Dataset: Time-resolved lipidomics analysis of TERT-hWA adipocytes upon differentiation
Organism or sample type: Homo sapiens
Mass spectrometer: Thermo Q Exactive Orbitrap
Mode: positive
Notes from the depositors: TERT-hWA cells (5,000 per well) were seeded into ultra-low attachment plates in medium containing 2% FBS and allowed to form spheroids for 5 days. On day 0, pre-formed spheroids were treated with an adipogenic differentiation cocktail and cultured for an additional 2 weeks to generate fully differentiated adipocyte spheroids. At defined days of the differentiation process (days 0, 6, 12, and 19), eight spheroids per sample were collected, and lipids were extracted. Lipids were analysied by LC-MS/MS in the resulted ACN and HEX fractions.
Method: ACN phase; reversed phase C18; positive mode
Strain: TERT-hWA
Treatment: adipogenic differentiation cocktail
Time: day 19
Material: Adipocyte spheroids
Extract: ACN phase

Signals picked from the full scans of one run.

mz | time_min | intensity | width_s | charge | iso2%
698.7933 | 14.04 | 3.6e4 | 11 | - | -
810.6833 | 14.08 | 1.1e5 | 11 | - | -
832.6655 | 14.08 | 9.4e4 | 11 | - | -
792.6728 | 14.08 | 7.6e4 | 16 | - | -
797.6282 | 14.13 | 8.4e4 | 24 | 1 | -
954.7567 | 14.13 | 3.9e4 | 48 | - | -
835.6679 | 14.17 | 1.4e5 | 43 | 1 | -
776.8079 | 14.17 | 4.2e4 | 29 | - | -
427.8474 | 14.22 | 4.3e4 | 83 | - | -
338.2693 | 14.22 | 3.9e4 | 21 | - | -
255.1214 | 14.22 | 3.6e4 | 37 | - | -
286.2746 | 14.31 | 3.8e4 | 45 | - | -
393.2885 | 14.35 | 5.1e4 | 19 | - | -
326.2544 | 14.40 | 4.6e4 | 198 | - | -
274.1714 | 14.40 | 4.4e4 | 32 | - | -
355.2818 | 14.40 | 4.3e4 | 40 | - | -
296.2437 | 14.40 | 3.9e4 | 75 | - | -
352.1033 | 14.44 | 6.5e4 | 864 | - | -
384.3477 | 14.44 | 4.0e4 | 13 | - | -
702.4140 | 14.48 | 5.2e4 | 21 | - | -
820.7792 | 14.48 | 4.6e4 | 85 | - | -
373.0701 | 14.48 | 4.1e4 | 29 | - | -
352.9840 | 14.48 | 3.6e4 | 19 | - | -
806.6497 | 14.53 | 9.5e4 | 13 | - | -
784.6691 | 14.53 | 7.9e4 | 11 | - | -
626.2132 | 14.53 | 5.0e4 | 136 | - | -
293.1365 | 14.53 | 3.3e4 | 24 | - | -
816.6499 | 14.57 | 5.5e4 | 24 | - | -
420.9688 | 14.62 | 4.1e4 | 48 | - | -
309.2840 | 14.62 | 3.6e4 | 61 | - | -
538.8011 | 14.62 | 3.5e4 | 27 | - | -
260.1942 | 14.66 | 4.2e4 | 24 | - | -
809.6516 | 14.66 | 4.1e4 | 29 | - | -
276.8789 | 14.66 | 3.9e4 | 86 | - | -
665.4619 | 14.66 | 3.4e4 | 13 | - | -
359.2545 | 14.71 | 4.8e4 | 48 | - | -
344.0352 | 14.71 | 4.4e4 | 54 | - | -
439.8728 | 14.71 | 3.6e4 | 13 | - | -
462.1475 | 14.75 | 6.6e4 | 174 | - | -
432.9193 | 14.75 | 4.0e4 | 32 | - | -
820.7796 | 14.84 | 4.8e4 | 73 | - | -
278.1318 | 14.88 | 4.3e4 | 86 | - | -
346.0323 | 14.88 | 4.3e4 | 27 | - | -
320.2438 | 14.88 | 4.3e4 | 96 | - | -
327.3821 | 14.88 | 4.2e4 | 182 | - | -
536.8789 | 14.93 | 4.5e4 | 30 | - | -
488.9566 | 14.93 | 4.0e4 | 99 | - | -
800.3064 | 14.98 | 9.1e4 | 11 | - | -
801.3075 | 14.98 | 7.6e4 | 11 | - | -
427.2464 | 14.98 | 4.7e4 | 91 | - | -
258.2070 | 14.98 | 4.4e4 | 46 | - | -
582.8638 | 14.98 | 4.1e4 | 62 | - | -
803.5448 | 14.98 | 3.9e4 | 35 | - | -
305.2527 | 14.98 | 3.8e4 | 27 | - | -
286.2746 | 15.02 | 4.0e4 | 30 | - | -
310.2011 | 15.02 | 3.6e4 | 27 | - | -
375.2145 | 15.02 | 3.6e4 | 56 | - | -
312.2530 | 15.02 | 3.5e4 | 30 | - | -
645.5441 | 15.07 | 8.8e4 | 32 | - | -
694.7198 | 15.07 | 8.5e4 | 16 | - | -
631.5548 | 15.07 | 6.0e4 | 14 | - | -
640.5888 | 15.07 | 5.2e4 | 30 | - | -
336.2385 | 15.07 | 4.0e4 | 24 | - | -
273.1391 | 15.07 | 3.9e4 | 59 | - | -
400.8284 | 15.11 | 4.0e4 | 43 | - | -
429.3199 | 15.11 | 3.6e4 | 35 | - | -
619.5286 | 15.20 | 7.5e4 | 13 | - | -
409.2724 | 15.20 | 5.3e4 | 331 | - | -
708.6152 | 15.20 | 5.2e4 | 30 | - | -
538.8009 | 15.20 | 4.4e4 | 46 | - | -
711.6342 | 15.25 | 9.6e4 | 24 | - | -
271.0332 | 15.25 | 7.4e4 | 856 | - | -
299.2586 | 15.25 | 4.7e4 | 134 | - | -
420.9689 | 15.25 | 4.6e4 | 11 | - | -
283.1757 | 15.25 | 4.0e4 | 13 | - | -
468.8160 | 15.29 | 4.3e4 | 51 | - | -
672.5268 | 15.29 | 4.1e4 | 49 | - | -
277.1781 | 15.29 | 3.9e4 | 13 | - | -
801.6864 | 15.43 | 9.6e4 | 56 | 1 | -
954.7564 | 15.47 | 4.2e4 | 19 | - | -
322.2958 | 15.47 | 4.1e4 | 81 | - | -
888.7670 | 15.47 | 3.9e4 | 46 | - | -
855.8296 | 15.47 | 3.7e4 | 38 | - | -
710.6308 | 15.51 | 1.8e5 | 27 | - | -
271.1896 | 15.51 | 4.7e4 | 182 | - | -
381.3416 | 15.51 | 3.7e4 | 13 | - | -
468.8909 | 15.56 | 5.1e4 | 428 | - | -
279.1804 | 15.56 | 4.0e4 | 21 | - | -
310.2009 | 15.56 | 3.9e4 | 30 | - | -
572.4365 | 15.56 | 3.6e4 | 11 | - | -
513.3722 | 15.61 | 4.6e4 | 21 | - | -
352.2338 | 15.61 | 4.6e4 | 134 | - | -
845.8006 | 15.61 | 4.4e4 | 38 | - | -
285.2429 | 15.61 | 4.1e4 | 30 | - | -
613.1845 | 15.65 | 3.8e4 | 32 | - | -
399.2003 | 15.65 | 3.6e4 | 21 | - | -
312.2530 | 15.65 | 3.6e4 | 24 | - | -
536.8791 | 15.69 | 4.1e4 | 48 | - | -
562.5212 | 15.69 | 3.9e4 | 27 | - | -
421.8892 | 15.74 | 4.6e4 | 40 | - | -
812.6991 | 15.78 | 1.5e5 | 13 | - | -
834.6813 | 15.78 | 1.5e5 | 16 | 1 | -
309.2841 | 15.78 | 4.4e4 | 59 | - | -
346.0322 | 15.78 | 3.6e4 | 38 | - | -
261.1313 | 15.83 | 5.0e4 | 89 | - | -
470.8129 | 15.83 | 4.8e4 | 29 | - | -
329.1945 | 15.83 | 4.1e4 | 62 | - | -
693.8376 | 15.83 | 4.1e4 | 32 | - | -
625.8505 | 15.83 | 4.0e4 | 40 | - | -
630.8063 | 15.83 | 3.3e4 | 27 | - | -
538.1646 | 15.92 | 5.0e4 | 361 | - | -
431.2387 | 15.92 | 4.8e4 | 118 | - | -
427.8474 | 15.92 | 3.7e4 | 22 | - | -
402.8253 | 15.96 | 4.0e4 | 38 | - | -
954.7576 | 15.96 | 3.7e4 | 16 | - | -
328.2486 | 15.96 | 3.7e4 | 59 | - | -
869.7219 | 16.01 | 7.2e4 | 27 | - | -
547.4732 | 16.05 | 5.5e4 | 19 | - | -
845.8009 | 16.05 | 3.7e4 | 21 | - | -
843.7058 | 16.10 | 1.0e5 | 13 | - | -
379.2531 | 16.10 | 3.6e4 | 32 | - | -
837.6834 | 16.14 | 5.9e4 | 51 | - | -
300.2539 | 16.14 | 5.1e4 | 120 | - | -
331.2105 | 16.14 | 4.3e4 | 30 | - | -
432.9191 | 16.14 | 4.2e4 | 21 | - | -
344.0351 | 16.14 | 4.2e4 | 16 | - | -
399.2505 | 16.19 | 5.1e4 | 166 | - | -
285.2428 | 16.19 | 4.2e4 | 72 | - | -
803.5449 | 16.23 | 5.0e4 | 56 | - | -
286.2745 | 16.23 | 4.5e4 | 51 | - | -
479.3944 | 16.23 | 3.7e4 | 27 | - | -
328.3216 | 16.23 | 3.6e4 | 16 | - | -
489.8768 | 16.28 | 4.0e4 | 19 | - | -
604.7909 | 16.28 | 3.9e4 | 35 | - | -
980.2799 | 16.32 | 1.7e5 | 13 | 1 | 95
330.1704 | 16.32 | 4.8e4 | 131 | - | -
672.5267 | 16.32 | 3.6e4 | 35 | - | -
470.8128 | 16.32 | 3.6e4 | 16 | - | -
384.3477 | 16.36 | 4.4e4 | 35 | - | -
448.2915 | 16.45 | 5.2e4 | 113 | - | -
731.5603 | 16.50 | 6.6e4 | 16 | - | -
421.8893 | 16.50 | 4.5e4 | 13 | - | -
271.2273 | 16.54 | 4.9e4 | 158 | - | -
582.8635 | 16.54 | 3.9e4 | 29 | - | -
736.6466 | 16.59 | 1.3e5 | 11 | - | -
741.6018 | 16.59 | 8.5e4 | 13 | - | -
647.5595 | 16.59 | 6.5e4 | 13 | - | -
400.9036 | 16.59 | 5.7e4 | 638 | - | -
855.8293 | 16.59 | 4.5e4 | 24 | - | -
346.0323 | 16.59 | 4.1e4 | 24 | - | -
319.2848 | 16.63 | 4.5e4 | 45 | - | -
494.8308 | 16.63 | 3.9e4 | 43 | - | -
337.1627 | 16.63 | 3.6e4 | 64 | - | -
288.2173 | 16.67 | 5.9e4 | 729 | - | -
613.1840 | 16.67 | 4.3e4 | 56 | - | -
279.1804 | 16.67 | 3.7e4 | 37 | - | -
684.6149 | 16.72 | 9.6e4 | 27 | - | -
689.5705 | 16.72 | 8.5e4 | 13 | - | -
954.7567 | 16.72 | 5.0e4 | 56 | - | -
373.2203 | 16.72 | 4.0e4 | 21 | - | -
289.1414 | 16.76 | 3.9e4 | 70 | - | -
301.1632 | 16.81 | 4.1e4 | 102 | - | -
265.1051 | 16.81 | 3.8e4 | 59 | - | -
311.2206 | 16.85 | 3.8e4 | 32 | - | -
312.2529 | 16.90 | 4.1e4 | 30 | - | -
256.1548 | 16.90 | 3.9e4 | 16 | - | -
536.8037 | 16.90 | 3.8e4 | 69 | - | -
920.3131 | 16.94 | 1.3e5 | 11 | 1 | -
544.8929 | 16.94 | 4.0e4 | 43 | - | -
289.1777 | 16.94 | 3.7e4 | 24 | - | -
665.4611 | 16.94 | 3.5e4 | 16 | - | -
350.2179 | 16.99 | 4.6e4 | 192 | - | -
538.8007 | 16.99 | 3.5e4 | 19 | - | -
298.2458 | 17.03 | 4.0e4 | 62 | - | -
283.1756 | 17.03 | 3.9e4 | 104 | - | -
321.2057 | 17.03 | 3.7e4 | 22 | - | -
368.4257 | 17.08 | 4.7e4 | 85 | - | -
309.2839 | 17.08 | 4.5e4 | 51 | - | -
562.5209 | 17.08 | 4.1e4 | 107 | - | -
1055.2995 | 17.12 | 1.3e5 | 13 | 1 | -
1054.2987 | 17.12 | 1.2e5 | 11 | - | -
866.7825 | 17.12 | 5.4e4 | 13 | - | -
329.1945 | 17.12 | 4.1e4 | 19 | - | -
871.7375 | 17.17 | 5.0e4 | 11 | - | -
304.2125 | 17.21 | 4.7e4 | 150 | - | -
261.1313 | 17.21 | 4.6e4 | 48 | - | -
427.8472 | 17.26 | 4.9e4 | 120 | - | -
402.8251 | 17.26 | 4.6e4 | 67 | - | -
300.1138 | 17.26 | 4.6e4 | 61 | - | -
421.8892 | 17.26 | 3.7e4 | 43 | - | -
790.6935 | 17.30 | 1.8e5 | 13 | 1 | -
795.6488 | 17.30 | 1.7e5 | 13 | - | -
693.8369 | 17.30 | 4.0e4 | 59 | - | -
420.2602 | 17.34 | 5.2e4 | 141 | - | -
330.2643 | 17.34 | 3.9e4 | 112 | - | -
601.4721 | 17.34 | 3.5e4 | 19 | - | -
818.7822 | 17.39 | 8.6e4 | 872 | - | -
309.2840 | 17.39 | 4.0e4 | 16 | - | -
769.6332 | 17.43 | 1.1e5 | 30 | 1 | -
743.6171 | 17.48 | 8.6e4 | 16 | - | -
